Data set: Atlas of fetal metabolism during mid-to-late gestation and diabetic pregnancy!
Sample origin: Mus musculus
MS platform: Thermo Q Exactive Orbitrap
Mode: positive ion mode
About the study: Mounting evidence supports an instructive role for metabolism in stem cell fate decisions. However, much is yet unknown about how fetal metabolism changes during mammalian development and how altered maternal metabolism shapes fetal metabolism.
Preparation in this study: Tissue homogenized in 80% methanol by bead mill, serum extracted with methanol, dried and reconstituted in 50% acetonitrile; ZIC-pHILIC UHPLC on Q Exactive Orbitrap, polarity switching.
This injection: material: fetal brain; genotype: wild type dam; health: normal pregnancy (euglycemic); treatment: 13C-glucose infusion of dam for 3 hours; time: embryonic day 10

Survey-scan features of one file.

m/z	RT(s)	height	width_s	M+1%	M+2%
212.0781	197	1.9e4	93	-	-
154.0609	197	1.7e4	45	-	-
238.0922	197	1.6e4	57	-	-
157.1222	197	1.3e4	90	-	-
151.0865	197	1.2e4	51	-	-
322.9093	197	9.1e3	22	-	-
113.0348	200	3.5e4	45	-	-
212.1148	200	2.9e4	32	-	-
220.0960	200	1.6e4	38	-	-
257.1683	200	1.5e4	83	-	-
227.2116	200	1.4e4	44	-	-
223.1075	200	1.3e4	29	-	-
400.8865	204	1.1e4	29	-	-
271.1135	207	9.2e4	41	-	-
273.1202	207	7.0e4	45	-	-
220.0294	207	6.8e4	41	-	-
203.1024	207	2.2e4	51	-	-
260.1601	207	2.0e4	51	-	-
391.9598	207	1.9e4	83	-	-
169.0606	207	1.8e4	57	-	-
396.9151	207	1.7e4	64	-	-
256.1174	207	1.4e4	44	-	-
212.0683	207	1.1e4	32	-	-
220.1536	210	7.8e4	41	-	-
220.0842	210	6.0e4	38	-	-
220.1088	210	5.5e4	45	-	-
479.1909	210	4.2e4	41	28	-
228.2683	210	3.9e4	57	-	-
461.2098	210	3.0e4	38	-	-
154.9900	210	2.5e4	25	-	-
264.0813	210	2.0e4	29	-	-
262.1927	210	1.8e4	45	-	-
269.1005	210	1.8e4	38	-	-
346.0729	210	1.5e4	32	-	-
265.1752	210	1.4e4	35	-	-
156.0289	210	1.2e4	22	-	-
228.2319	213	1.7e5	45	14	-
202.1071	213	1.5e5	54	11	-
258.1080	213	1.2e5	39	-	-
258.0733	213	7.9e4	48	-	-
139.0500	213	6.3e4	89	-	-
184.0966	213	6.2e4	54	-	-
246.1140	213	5.6e4	48	-	-
313.1750	213	5.0e4	140	-	-
272.1170	213	4.6e4	38	-	-
453.1867	213	4.1e4	54	-	-
248.1693	213	4.0e4	179	-	-
261.0282	213	3.8e4	51	-	-
165.0860	213	3.7e4	48	-	-
200.1644	213	2.5e4	38	-	-
182.1021	213	2.4e4	70	-	-
253.2633	213	2.3e4	45	-	-
212.1172	213	2.1e4	77	-	-
97.0400	213	2.0e4	25	-	-
98.0234	213	1.5e4	32	-	-
99.0556	213	1.3e4	77	-	-
180.0443	213	1.3e4	74	-	-
217.1795	213	1.3e4	51	-	-
257.1124	213	1.2e4	26	-	-
248.1125	213	1.2e4	35	-	-
238.1798	213	1.2e4	61	-	-
177.1484	213	1.1e4	32	-	-
231.1237	213	1.0e4	39	-	-
153.1273	213	9.8e3	25	-	-
212.0624	216	8.5e4	95	-	-
464.2050	216	3.0e4	67	-	-
220.1320	216	2.9e4	57	-	-
390.2224	216	2.0e4	54	-	-
274.1231	216	1.8e4	38	-	-
220.1000	216	1.5e4	29	-	-
104.0596	216	1.2e4	61	-	-
330.2018	216	1.1e4	32	-	-
323.1805	220	1.5e5	48	15	-
256.1651	220	1.1e5	153	-	-
220.0808	220	7.6e4	29	-	-
114.0548	220	6.1e4	25	-	-
135.0755	220	4.7e4	38	-	-
342.2015	220	4.7e4	189	-	-
324.0909	220	4.6e4	48	-	-
271.2738	220	3.6e4	57	-	-
136.0439	220	3.2e4	32	-	-
191.0483	220	2.2e4	35	-	-
167.0449	220	2.0e4	35	-	-
354.2841	220	1.9e4	122	-	-
434.0378	220	1.8e4	138	-	-
197.1282	220	1.6e4	41	-	-
245.1179	220	1.3e4	25	-	-
212.0107	223	8.0e4	51	-	-
220.1288	223	5.6e4	51	-	-
200.0917	223	3.2e4	54	-	-
355.1715	223	3.2e4	22	-	-
221.1152	223	3.1e4	54	-	-
143.0702	223	2.1e4	61	-	-
180.0864	223	2.0e4	64	-	-
182.0479	223	1.7e4	42	-	-
276.1259	223	1.7e4	51	-	-
293.2580	223	1.6e4	45	-	-
156.0401	223	1.5e4	23	-	-
284.1962	223	1.1e4	44	-	-
258.1695	226	2.0e5	19	13	-
182.0559	226	4.6e4	41	-	-
220.1510	226	4.6e4	23	-	-
245.1491	226	3.5e4	111	-	-
220.1266	226	3.5e4	57	-	-
234.9821	226	3.1e4	32	-	-
136.1035	226	2.8e4	29	-	-
213.0520	226	2.7e4	35	-	-
347.1488	226	2.5e4	32	-	-
175.1076	226	2.5e4	68	-	-
178.0530	226	2.0e4	35	-	-
236.1124	226	1.7e4	83	-	-
446.0691	226	1.6e4	29	-	-
215.1024	226	1.5e4	93	-	-
427.1539	226	1.2e4	35	-	-
270.1805	226	1.1e4	41	-	-
210.1335	229	1.7e5	38	12	-
215.1388	229	1.0e5	22	-	-
146.0810	229	8.6e4	42	-	-
90.0554	229	7.2e4	48	-	-
220.0334	229	6.0e4	45	-	-
137.0588	229	4.5e4	35	-	-
115.0867	229	3.5e4	13	-	-
171.0761	229	3.0e4	45	-	-
155.0449	229	2.9e4	42	-	-
192.0863	229	2.4e4	42	-	-
136.0483	229	2.2e4	29	-	-
152.0565	229	2.1e4	39	-	-
136.0562	229	2.0e4	19	-	-
127.0155	229	1.8e4	32	-	-
118.0508	229	1.0e4	35	-	-
168.0322	232	5.4e4	32	-	-
111.0555	232	4.3e4	266	-	-
325.1533	232	3.9e4	32	-	-
115.0634	232	3.6e4	32	-	-
174.0758	232	3.6e4	52	-	-
333.1751	232	3.5e4	32	-	-
128.0706	232	2.9e4	86	-	-
302.1381	232	2.9e4	51	-	-
186.0758	232	2.6e4	54	-	-
253.0927	232	2.2e4	42	-	-
169.1334	232	1.7e4	96	-	-
303.1332	232	1.6e4	38	-	-
322.1019	232	1.4e4	35	-	-
117.0701	232	1.2e4	45	-	-
225.1342	232	1.1e4	26	-	-
235.1173	232	9.7e3	38	-	-
226.1796	232	8.8e3	29	-	-
166.0727	235	2.2e5	39	13	-
144.0654	235	1.9e5	39	6	-
276.1800	235	1.4e5	51	16	16
300.1200	235	1.2e5	45	12	-
241.1541	235	1.1e5	230	15	-
142.0861	235	6.4e4	61	-	-
185.0569	235	4.2e4	32	-	-
373.2458	235	2.3e4	103	-	-
255.1442	235	2.2e4	38	-	-
114.0705	235	2.1e4	23	-	-
365.2062	235	1.9e4	115	-	-
217.0819	235	1.9e4	67	-	-
362.1419	235	1.8e4	48	-	-
122.0601	235	1.7e4	83	-	-
189.0868	235	1.5e4	22	-	-
129.0658	235	1.3e4	61	-	-
117.0659	235	1.2e4	16	-	-
346.1601	235	1.1e4	19	-	-
114.0552	239	1.8e5	42	8	8
200.2370	239	1.3e5	36	12	-
237.0865	239	1.0e5	23	-	-
385.1961	239	6.7e4	23	19	-
136.0214	239	5.3e4	258	-	-
141.0656	239	4.0e4	36	-	-
212.1249	239	2.8e4	26	-	-
212.0743	239	2.3e4	119	-	-
126.0662	239	2.0e4	71	-	-
246.1444	239	1.8e4	64	-	-
254.1228	239	1.6e4	23	-	-
326.1452	239	1.5e4	23	-	-
158.0962	239	1.4e4	32	-	-
156.0652	239	1.4e4	45	-	-
352.1229	239	1.0e4	23	-	-
166.0280	242	1.7e5	13	14	-
226.0818	242	1.4e5	36	-	-
166.0783	242	1.1e5	16	-	-
166.0802	242	1.0e5	16	-	-
212.0111	242	9.8e4	16	-	-
212.0597	242	9.6e4	13	-	-
331.1643	242	8.2e4	19	-	-
210.0500	242	6.5e4	29	-	-
148.1330	242	6.2e4	23	-	-
166.0957	242	4.1e4	29	-	-
190.0860	242	2.7e4	26	-	-
244.0630	242	2.6e4	19	-	-
114.0334	242	2.5e4	32	-	-
218.1023	242	2.3e4	58	-	-
181.0525	242	2.0e4	32	-	-
204.0419	242	1.9e4	19	-	-
269.1489	242	1.8e4	13	-	-
472.1798	242	1.5e4	19	-	-
210.1135	242	1.5e4	23	-	-
211.9961	242	1.4e4	23	-	-
